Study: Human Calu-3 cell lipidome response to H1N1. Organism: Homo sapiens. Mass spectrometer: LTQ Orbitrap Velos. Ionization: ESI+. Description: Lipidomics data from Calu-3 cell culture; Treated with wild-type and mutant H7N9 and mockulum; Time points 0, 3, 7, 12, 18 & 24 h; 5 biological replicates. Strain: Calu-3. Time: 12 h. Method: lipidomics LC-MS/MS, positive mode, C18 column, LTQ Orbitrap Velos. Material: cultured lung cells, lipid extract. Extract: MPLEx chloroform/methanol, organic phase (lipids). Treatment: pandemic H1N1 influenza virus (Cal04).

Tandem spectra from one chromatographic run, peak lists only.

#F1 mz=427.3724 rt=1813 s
mass/charge    abundance
101.058        56
111.043        100
129.053        66
147.063        5
269.208        5
324.324        4

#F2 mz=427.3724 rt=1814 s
mass/charge    abundance
111.130        3
128.973        15
269.172        100
287.196        24
409.326        8
410.345        4
427.366        12

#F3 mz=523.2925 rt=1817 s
mass/charge    abundance
117.030        8
193.010        8
221.014        10
309.108        10
325.127        46
401.189        100
505.202        7

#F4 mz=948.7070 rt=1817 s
mass/charge    abundance
97.100         8
111.116        6
117.089        14
131.069        12
133.084        100
177.110        25

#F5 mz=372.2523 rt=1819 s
mass/charge    abundance
95.048         20
106.085        12
111.043        12
116.106        12
116.966        44
117.970        14
195.033        99
196.037        100
268.294        10
283.259        98

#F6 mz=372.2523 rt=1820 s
mass/charge    abundance
128.915        28
242.232        20
259.199        29
260.139        82
283.260        38
291.206        24
330.093        22
354.245        48
355.265        100
356.198        75

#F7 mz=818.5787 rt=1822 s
mass/charge    abundance
633.051        10
633.720        100
664.869        7
731.568        23
735.980        78
737.026        33
738.819        10
758.428        8
759.642        18
800.641        50

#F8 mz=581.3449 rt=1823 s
mass/charge    abundance
147.115        8
184.071        11
239.044        5
337.019        36
393.080        48
469.110        21
509.276        4
519.274        4
525.172        100
526.171        4

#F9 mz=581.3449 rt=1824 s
mass/charge    abundance
519.243        5
521.252        6
522.562        5
523.440        4
525.181        100
526.314        9
563.343        24
564.424        6
572.666        8

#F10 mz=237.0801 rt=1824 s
mass/charge    abundance
116.967        78
134.977        10
195.034        100
237.080        7

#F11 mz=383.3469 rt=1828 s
mass/charge    abundance
95.084         10
109.100        100
123.116        4
135.115        4
149.130        3
247.240        4
365.315        5

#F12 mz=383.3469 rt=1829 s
mass/charge    abundance
109.068        85
127.049        53
239.206        3
322.990        5
327.266        4
347.219        4
365.293        100
366.258        4

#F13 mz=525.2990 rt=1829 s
mass/charge    abundance
91.053         10
92.056         4
104.106        4
117.068        100
118.072        57
119.075        7
184.070        5
239.044        6
337.018        4
469.111        24

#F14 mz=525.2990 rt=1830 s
mass/charge    abundance
118.101        7
310.214        7
325.235        15
326.173        29
327.246        21
401.270        12
402.236        61
403.224        100
469.127        10
507.390        11

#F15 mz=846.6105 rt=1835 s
mass/charge    abundance
562.256        4
661.682        100
701.302        3
759.963        7
787.591        3
788.441        5
814.695        4
828.617        11
829.709        4

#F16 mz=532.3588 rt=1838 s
mass/charge    abundance
447.514        9
471.351        45
473.401        16
474.242        9
489.324        52
497.226        15
514.274        59
515.317        100
523.766        11
524.621        12

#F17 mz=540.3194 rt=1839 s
mass/charge    abundance
201.060        7
281.232        8
327.257        17
456.205        8
482.336        12
505.400        7
522.381        43
523.419        100
531.648        24
532.470        13

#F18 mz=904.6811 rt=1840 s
mass/charge    abundance
97.100         10
111.116        6
117.089        19
131.069        8
133.084        100
175.094        4
177.110        24
184.071        8

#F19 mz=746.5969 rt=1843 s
mass/charge    abundance
184.015        100
547.305        7
561.747        4
605.562        27
648.868        4
686.567        3
703.495        4
728.515        11
729.577        14

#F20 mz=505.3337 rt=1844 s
mass/charge    abundance
283.122        14
429.168        14
445.167        48
447.216        50
463.281        15
487.140        100
488.207        85
489.132        38
496.517        76
497.429        23

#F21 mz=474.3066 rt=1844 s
mass/charge    abundance
306.121        11
325.306        31
362.183        100
418.246        37
474.306        3

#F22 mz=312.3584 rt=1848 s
mass/charge    abundance
226.988        6
228.229        5
239.094        6
253.282        7
254.300        5
267.160        12
277.227        26
294.074        31
295.187        100
297.336        5

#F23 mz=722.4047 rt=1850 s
mass/charge    abundance
184.071        8
191.140        2
213.122        18
532.270        48
722.404        100

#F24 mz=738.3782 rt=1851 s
mass/charge    abundance
184.071        3
229.096        5
532.283        1
533.237        2
545.240        1
546.245        2
548.243        10
694.335        10
695.340        27
738.378        100

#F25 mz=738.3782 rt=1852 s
mass/charge    abundance
532.379        7
548.240        63
681.369        5
682.353        12
694.374        69
695.374        100
719.458        4
720.572        8

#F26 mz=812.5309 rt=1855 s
mass/charge    abundance
207.935        76
594.342        10
595.261        27
605.644        73
627.644        54
645.565        8
714.701        66
725.562        100
737.361        8
752.558        11

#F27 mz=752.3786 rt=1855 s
mass/charge    abundance
213.122        5
245.111        4
530.255        12
546.249        3
562.244        58
652.291        2
694.335        3
695.307        3
709.357        3
752.377        100

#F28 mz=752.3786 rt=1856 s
mass/charge    abundance
530.284        87
546.291        14
562.290        100
563.332        10
695.458        8
696.436        9
708.488        10
709.406        18
734.842        13
737.390        6

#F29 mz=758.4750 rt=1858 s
mass/charge    abundance
184.040        100
281.036        19
392.482        7
429.228        11
503.107        19
617.674        5
699.477        6
700.632        9
740.527        18
741.439        15

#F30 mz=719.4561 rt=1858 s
mass/charge    abundance
135.079        8
184.071        100
185.074        9
191.140        47
192.144        34
193.147        7
719.446        8
